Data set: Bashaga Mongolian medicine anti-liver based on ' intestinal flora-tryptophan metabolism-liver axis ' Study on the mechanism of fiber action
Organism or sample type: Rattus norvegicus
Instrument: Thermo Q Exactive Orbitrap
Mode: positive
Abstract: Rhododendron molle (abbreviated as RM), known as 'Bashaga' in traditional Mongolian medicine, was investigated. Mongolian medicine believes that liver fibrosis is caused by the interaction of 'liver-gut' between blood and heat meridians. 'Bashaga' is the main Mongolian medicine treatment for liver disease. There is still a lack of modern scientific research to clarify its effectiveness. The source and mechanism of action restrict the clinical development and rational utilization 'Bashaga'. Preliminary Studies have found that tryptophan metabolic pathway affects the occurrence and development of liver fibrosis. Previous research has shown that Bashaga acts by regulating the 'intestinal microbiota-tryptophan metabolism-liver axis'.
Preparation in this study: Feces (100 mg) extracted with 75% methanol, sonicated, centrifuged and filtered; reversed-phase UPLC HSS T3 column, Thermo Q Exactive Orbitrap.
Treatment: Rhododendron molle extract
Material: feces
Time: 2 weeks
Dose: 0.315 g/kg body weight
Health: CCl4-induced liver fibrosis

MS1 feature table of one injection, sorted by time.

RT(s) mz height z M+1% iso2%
9 270.3154 3.7e5 - - -
30 111.9687 1.7e6 - - -
30 100.9321 5.3e5 - - -
30 113.9681 1.8e5 - - -
43 141.9528 4.9e5 - - -
45 143.9591 1.6e6 - - -
45 111.9687 1.5e6 - - -
45 176.9594 1.3e6 - - -
45 131.9299 1.0e6 - - -
45 115.9644 7.9e5 - - -
45 199.9753 6.6e5 - - -
45 178.9907 5.2e5 1 5 -
45 176.4681 1.9e5 - - -
54 111.9687 1.5e6 - - -
54 139.9880 4.3e5 - - -
54 159.9622 2.2e5 - - -
61 141.9530 3.9e5 - - -
63 139.9822 4.3e5 - - -
67 145.0094 8.8e5 - - -
67 146.1652 8.2e5 - - -
67 248.9541 2.9e5 - - -
67 163.0199 1.8e5 - - -
67 349.8503 1.8e5 - - -
69 102.9707 1.8e6 - - -
69 141.0509 9.9e5 - - -
69 124.0413 6.3e5 - - -
69 167.0128 4.9e5 - - -
69 119.0359 4.6e5 - - -
69 332.9636 3.4e5 - - -
69 271.9164 3.2e5 - - -
69 111.0061 3.1e5 - - -
69 259.9906 3.0e5 - - -
69 218.0051 2.9e5 - - -
69 124.0246 2.8e5 - - -
69 258.9276 2.7e5 - - -
69 114.0403 2.7e5 - - -
69 108.9614 2.2e5 - - -
69 223.9283 2.2e5 - - -
69 151.0271 2.1e5 - - -
69 316.8754 2.0e5 - - -
